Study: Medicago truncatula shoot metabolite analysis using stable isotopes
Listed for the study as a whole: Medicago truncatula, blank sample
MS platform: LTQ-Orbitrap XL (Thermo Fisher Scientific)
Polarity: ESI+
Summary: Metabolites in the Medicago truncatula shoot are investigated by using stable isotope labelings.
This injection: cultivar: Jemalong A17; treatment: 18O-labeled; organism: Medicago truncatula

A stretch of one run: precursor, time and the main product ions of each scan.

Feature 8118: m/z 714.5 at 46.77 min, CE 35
573.5 <100>,
697.5 <2>

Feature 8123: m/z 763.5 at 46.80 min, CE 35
621.5 <100>,
731.4 <42>,
589.5 <26>,
730.3 <18>,
622.5 <11>,
590.5 <3>,
277.2 <2>

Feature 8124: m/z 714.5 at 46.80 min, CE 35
573.5 <100>,
697.5 <2>,
599.5 <1>

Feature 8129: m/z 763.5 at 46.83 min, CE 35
621.5 <100>,
731.3 <44>,
589.4 <27>,
730.3 <20>,
622.5 <11>,
590.4 <3>,
277.2 <1>,
713.4 <1>

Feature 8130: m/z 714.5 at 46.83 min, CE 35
573.5 <100>,
697.4 <2>,
599.5 <1>

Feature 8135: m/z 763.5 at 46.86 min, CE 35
621.4 <100>,
731.3 <43>,
589.5 <27>,
730.3 <19>,
622.5 <10>,
590.5 <3>,
277.3 <1>,
713.5 <1>

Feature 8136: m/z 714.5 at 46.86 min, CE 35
573.5 <100>,
697.3 <2>

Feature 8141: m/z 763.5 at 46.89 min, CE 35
621.5 <100>,
731.3 <42>,
589.5 <29>,
730.4 <22>,
622.5 <10>,
590.6 <4>,
277.2 <2>

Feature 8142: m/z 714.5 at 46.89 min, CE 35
573.4 <100>,
697.2 <2>

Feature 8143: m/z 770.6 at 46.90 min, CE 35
627.6 <100>,
628.6 <45>,
623.3 <44>,
629.6 <33>,
626.9 <7>,
725.7 <2>,
598.4 <2>,
659.0 <2>,
591.5 <2>,
752.3 <2>,
630.3 <2>,
738.5 <2>,
674.9 <2>,
496.7 <2>,
753.5 <1>,
672.8 <1>,
491.4 <1>,
625.4 <1>,
497.5 <1>,
474.6 <1>,
519.3 <1>,
639.4 <1>

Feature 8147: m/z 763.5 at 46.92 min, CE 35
621.5 <100>,
731.3 <42>,
589.5 <25>,
730.3 <17>,
622.5 <10>,
590.5 <3>,
277.2 <2>,
619.6 <1>

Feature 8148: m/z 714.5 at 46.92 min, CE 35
573.4 <100>,
599.7 <1>,
696.9 <1>

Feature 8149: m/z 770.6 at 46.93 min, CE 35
627.5 <100>,
628.5 <71>,
623.4 <49>,
629.7 <39>,
725.0 <5>,
576.7 <3>,
440.6 <3>,
658.6 <2>,
672.6 <2>,
608.4 <2>,
685.4 <2>,
753.6 <2>,
752.6 <2>,
605.3 <2>,
711.8 <2>,
349.3 <2>,
598.8 <2>,
459.5 <1>,
673.8 <1>,
514.3 <1>,
726.7 <1>,
329.6 <1>

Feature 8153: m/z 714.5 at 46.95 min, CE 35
573.5 <100>,
697.3 <2>

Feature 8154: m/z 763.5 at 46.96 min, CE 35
621.4 <100>,
731.3 <43>,
589.5 <26>,
730.3 <17>,
622.5 <12>,
590.5 <3>,
277.3 <2>,
619.6 <1>,
745.4 <1>

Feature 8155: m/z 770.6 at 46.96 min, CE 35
627.8 <100>,
628.7 <55>,
623.4 <40>,
629.6 <28>,
627.0 <13>,
295.4 <4>,
658.4 <3>,
672.8 <3>,
752.6 <3>,
336.5 <3>,
357.6 <2>,
601.2 <2>,
591.5 <2>,
509.1 <2>,
733.1 <2>,
490.5 <2>,
726.6 <2>,
353.6 <2>,
506.3 <2>,
576.6 <1>,
751.3 <1>,
503.6 <1>

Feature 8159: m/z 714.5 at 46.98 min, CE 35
573.5 <100>,
697.2 <2>,
599.5 <1>

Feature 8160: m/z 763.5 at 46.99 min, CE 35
621.5 <100>,
731.3 <42>,
589.5 <29>,
730.3 <18>,
622.5 <11>,
590.6 <3>,
277.2 <1>,
713.6 <1>

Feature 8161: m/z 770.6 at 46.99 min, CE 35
627.5 <100>,
628.6 <58>,
629.7 <38>,
623.3 <29>,
752.9 <3>,
727.6 <3>,
712.6 <3>,
514.2 <3>,
335.3 <2>,
658.7 <2>,
637.9 <2>,
484.4 <2>,
319.4 <2>,
458.4 <2>,
228.4 <1>,
449.1 <1>,
510.4 <1>,
672.8 <1>,
375.4 <1>,
467.9 <1>,
708.4 <1>

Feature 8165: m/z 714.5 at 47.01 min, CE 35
573.5 <100>,
697.0 <2>

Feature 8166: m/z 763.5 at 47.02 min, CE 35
621.4 <100>,
731.5 <37>,
589.5 <26>,
730.5 <24>,
622.6 <11>,
590.6 <4>,
277.3 <2>,
713.5 <1>

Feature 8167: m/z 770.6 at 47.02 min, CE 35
627.7 <100>,
628.6 <55>,
629.7 <29>,
623.4 <19>,
626.4 <3>,
658.7 <3>,
320.7 <2>,
672.5 <2>,
601.6 <2>,
491.4 <2>,
458.4 <2>,
725.6 <2>,
576.3 <2>,
727.4 <2>,
287.2 <1>,
710.2 <1>,
327.6 <1>,
545.3 <1>,
532.3 <1>,
507.2 <1>,
313.5 <1>

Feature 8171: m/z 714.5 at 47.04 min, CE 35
573.5 <100>,
697.5 <2>

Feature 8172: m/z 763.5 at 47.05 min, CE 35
621.4 <100>,
731.3 <43>,
589.5 <26>,
730.3 <16>,
622.5 <11>,
590.4 <3>,
277.2 <2>,
745.5 <2>,
713.1 <1>

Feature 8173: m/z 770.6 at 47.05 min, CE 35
627.6 <100>,
628.6 <55>,
629.6 <29>,
623.4 <18>,
626.9 <5>,
658.6 <3>,
752.8 <3>,
598.7 <2>,
724.5 <2>,
591.4 <1>,
669.5 <1>,
597.9 <1>,
743.0 <1>,
601.6 <1>,
515.4 <1>,
726.6 <1>,
323.6 <1>

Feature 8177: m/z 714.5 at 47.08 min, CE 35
573.5 <100>,
697.6 <1>

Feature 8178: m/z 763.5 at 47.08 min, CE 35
621.4 <100>,
731.3 <42>,
589.5 <27>,
730.3 <20>,
622.5 <10>,
590.6 <3>,
277.2 <2>,
744.6 <1>,
713.6 <1>,
619.6 <1>

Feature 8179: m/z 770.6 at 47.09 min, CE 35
627.6 <100>,
628.7 <71>,
629.7 <35>,
623.4 <11>,
752.3 <3>,
672.8 <3>,
753.2 <3>,
725.6 <2>,
598.6 <2>,
478.6 <2>,
595.6 <2>,
736.3 <2>,
576.5 <2>,
658.3 <2>,
507.3 <2>,
670.6 <1>,
458.5 <1>,
727.8 <1>,
335.4 <1>,
313.7 <1>,
601.8 <1>

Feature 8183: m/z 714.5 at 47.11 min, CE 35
573.5 <100>,
697.5 <2>

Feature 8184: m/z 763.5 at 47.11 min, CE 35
621.5 <100>,
731.4 <43>,
589.5 <27>,
730.3 <18>,
622.5 <10>,
590.6 <3>,
277.2 <2>,
744.3 <1>,
619.6 <1>

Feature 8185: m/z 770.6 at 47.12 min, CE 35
627.7 <100>,
628.6 <71>,
629.6 <43>,
627.0 <19>,
623.4 <11>,
752.5 <5>,
658.5 <4>,
458.5 <3>,
724.8 <3>,
685.6 <2>,
630.6 <2>,
576.7 <2>,
378.4 <2>,
491.6 <2>,
591.3 <2>,
672.9 <2>,
727.6 <1>,
726.6 <1>,
751.8 <1>,
609.9 <1>,
725.8 <1>,
459.4 <1>

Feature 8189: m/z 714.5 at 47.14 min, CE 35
573.5 <100>,
697.4 <1>

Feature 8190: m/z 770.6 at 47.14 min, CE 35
627.7 <100>,
628.6 <63>,
629.6 <42>,
623.3 <12>,
626.8 <8>,
752.4 <6>,
591.3 <3>,
532.7 <2>,
658.4 <2>,
727.8 <2>,
576.6 <2>,
493.6 <2>,
724.3 <2>,
600.2 <1>,
696.3 <1>,
625.8 <1>,
459.1 <1>,
458.5 <1>,
287.3 <1>,
672.9 <1>

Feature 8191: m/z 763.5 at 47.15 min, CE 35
621.4 <100>,
731.4 <36>,
589.4 <26>,
730.5 <23>,
622.4 <12>,
590.5 <3>,
745.5 <2>,
619.6 <2>,
744.3 <2>,
277.3 <2>,
603.6 <1>

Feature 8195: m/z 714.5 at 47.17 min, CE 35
573.5 <100>,
697.3 <1>

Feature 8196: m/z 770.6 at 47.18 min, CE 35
627.6 <100>,
628.7 <83>,
629.7 <38>,
623.4 <11>,
685.5 <5>,
658.4 <3>,
752.7 <3>,
591.1 <2>,
645.5 <2>,
491.4 <2>,
739.5 <2>,
732.3 <1>,
609.6 <1>,
436.2 <1>,
394.4 <1>,
578.8 <1>,
601.5 <1>,
532.4 <1>,
689.4 <1>,
663.9 <1>

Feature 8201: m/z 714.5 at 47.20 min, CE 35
573.5 <100>,
697.4 <2>

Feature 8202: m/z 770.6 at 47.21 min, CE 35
627.5 <100>,
628.5 <48>,
629.6 <27>,
623.4 <6>,
752.5 <3>,
685.7 <3>,
672.2 <2>,
576.6 <1>,
727.5 <1>,
598.7 <1>,
751.9 <1>,
672.9 <1>,
608.7 <1>,
479.5 <1>,
668.7 <1>

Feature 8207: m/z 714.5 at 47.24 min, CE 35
573.5 <100>

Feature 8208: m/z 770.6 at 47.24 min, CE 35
627.7 <100>,
628.6 <67>,
629.5 <42>,
627.1 <19>,
623.3 <5>,
752.4 <4>,
685.5 <3>,
672.5 <3>,
598.4 <3>,
591.5 <2>,
711.5 <2>,
479.5 <2>,
576.7 <2>,
710.1 <2>,
693.5 <1>,
458.4 <1>,
645.1 <1>,
725.7 <1>,
320.3 <1>

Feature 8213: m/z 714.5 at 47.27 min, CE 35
573.5 <100>,
697.3 <1>

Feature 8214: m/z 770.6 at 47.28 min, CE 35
627.6 <100>,
628.6 <66>,
629.6 <29>,
623.4 <8>,
626.8 <6>,
685.5 <4>,
727.5 <2>,
591.4 <2>,
752.4 <2>,
601.4 <1>,
725.5 <1>,
626.0 <1>,
576.8 <1>,
573.8 <1>,
604.0 <1>,
658.9 <1>

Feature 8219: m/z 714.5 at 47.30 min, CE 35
573.5 <100>

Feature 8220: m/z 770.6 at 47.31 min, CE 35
627.6 <100>,
628.6 <51>,
629.5 <33>,
752.4 <5>,
685.5 <4>,
491.4 <2>,
623.5 <2>,
532.7 <2>,
645.8 <1>,
391.3 <1>,
496.8 <1>,
716.3 <1>,
672.6 <1>,
359.4 <1>,
622.9 <1>,
576.8 <1>,
375.5 <1>

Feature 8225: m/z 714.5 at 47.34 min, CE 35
573.5 <100>,
697.2 <1>

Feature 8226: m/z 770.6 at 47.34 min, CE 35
627.6 <100>,
628.7 <57>,
629.7 <36>,
623.3 <9>,
685.5 <8>,
752.5 <3>,
724.7 <2>,
672.8 <2>,
488.9 <1>,
313.5 <1>,
349.4 <1>,
355.6 <1>,
598.1 <1>,
419.2 <1>,
699.7 <1>,
375.3 <1>

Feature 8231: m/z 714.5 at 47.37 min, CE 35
573.5 <100>,
697.5 <2>

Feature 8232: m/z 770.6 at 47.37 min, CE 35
627.6 <100>,
628.6 <66>,
629.6 <40>,
626.9 <5>,
685.5 <4>,
752.5 <4>,
623.2 <2>,
672.5 <2>,
591.6 <1>,
727.1 <1>,
596.1 <1>,
387.5 <1>

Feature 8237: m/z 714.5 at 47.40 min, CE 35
573.5 <100>

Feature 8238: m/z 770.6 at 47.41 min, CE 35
627.6 <100>,
628.6 <74>,
629.6 <39>,
623.3 <7>,
752.2 <3>,
591.5 <3>,
727.7 <2>,
598.6 <2>,
609.6 <2>,
725.2 <2>,
707.5 <2>,
753.5 <2>,
658.5 <2>,
601.0 <1>,
685.5 <1>,
542.7 <1>,
735.7 <1>,
672.7 <1>,
608.6 <1>,
495.4 <1>,
614.0 <1>,
645.9 <1>

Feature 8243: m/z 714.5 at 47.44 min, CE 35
573.5 <100>

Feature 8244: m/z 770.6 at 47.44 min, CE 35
627.6 <100>,
628.6 <60>,
629.6 <30>,
623.3 <7>,
685.6 <7>,
727.5 <5>,
752.6 <3>,
609.6 <3>,
507.4 <2>,
591.6 <2>,
608.6 <2>,
724.6 <2>,
595.7 <2>,
479.2 <2>,
607.8 <2>,
732.8 <1>,
501.2 <1>,
490.4 <1>,
322.5 <1>,
658.6 <1>,
750.5 <1>,
464.4 <1>

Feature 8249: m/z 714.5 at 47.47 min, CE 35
573.5 <100>

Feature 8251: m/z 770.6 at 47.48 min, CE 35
627.6 <100>,
628.6 <57>,
629.6 <30>,
623.5 <8>,
609.7 <7>,
608.5 <6>,
752.6 <6>,
685.6 <4>,
672.6 <2>,
753.6 <2>,
707.4 <2>,
645.6 <1>,
335.2 <1>,
260.4 <1>,
710.4 <1>,
727.3 <1>,
601.5 <1>,
349.4 <1>,
568.9 <1>,
598.7 <1>

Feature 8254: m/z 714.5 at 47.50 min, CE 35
573.5 <100>,
697.1 <1>

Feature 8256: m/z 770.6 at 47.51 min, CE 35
627.6 <100>,
628.6 <59>,
629.7 <30>,
609.4 <29>,
752.8 <11>,
623.4 <9>,
685.5 <9>,
607.8 <6>,
672.9 <5>,
423.4 <3>,
405.3 <3>,
601.1 <3>,
576.6 <3>,
606.6 <3>,
644.9 <3>,
655.8 <3>,
527.3 <3>,
499.4 <3>,
342.0 <3>,
631.5 <2>,
496.5 <2>,
727.3 <2>

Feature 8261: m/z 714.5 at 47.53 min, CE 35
573.5 <100>

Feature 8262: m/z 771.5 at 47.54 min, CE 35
609.5 <100>,
628.6 <11>,
629.5 <7>,
753.6 <6>,
591.6 <5>,
627.5 <5>,
607.6 <4>,
735.6 <4>,
630.6 <3>,
517.6 <3>,
621.5 <2>,
717.6 <2>,
535.6 <2>,
699.5 <2>,
633.5 <1>,
555.6 <1>,
527.5 <1>,
651.5 <1>,
573.6 <1>,
663.4 <1>

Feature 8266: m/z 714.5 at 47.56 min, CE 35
573.5 <100>

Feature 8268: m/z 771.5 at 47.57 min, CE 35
609.6 <100>,
628.6 <11>,
627.6 <8>,
629.6 <8>,
753.6 <6>,
591.6 <5>,
735.5 <5>,
607.6 <4>,
517.4 <3>,
630.6 <3>,
535.6 <2>,
621.6 <2>,
651.6 <2>,
717.5 <2>,
573.7 <2>,
555.5 <1>,
633.7 <1>,
527.5 <1>,
699.5 <1>,
529.4 <1>,
539.5 <1>

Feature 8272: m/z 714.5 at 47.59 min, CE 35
573.5 <100>

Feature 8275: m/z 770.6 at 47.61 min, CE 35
627.5 <100>,
628.5 <66>,
629.6 <38>,
609.3 <13>,
623.6 <8>,
753.6 <6>,
610.0 <5>,
739.4 <3>,
551.6 <2>,
488.5 <2>,
679.8 <2>,
295.5 <2>,
752.5 <2>,
684.6 <2>,
435.5 <2>,
477.6 <2>,
608.0 <2>,
443.5 <2>,
645.4 <2>,
666.8 <2>,
725.3 <2>,
497.4 <2>

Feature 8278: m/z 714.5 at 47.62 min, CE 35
573.5 <100>,
697.4 <1>
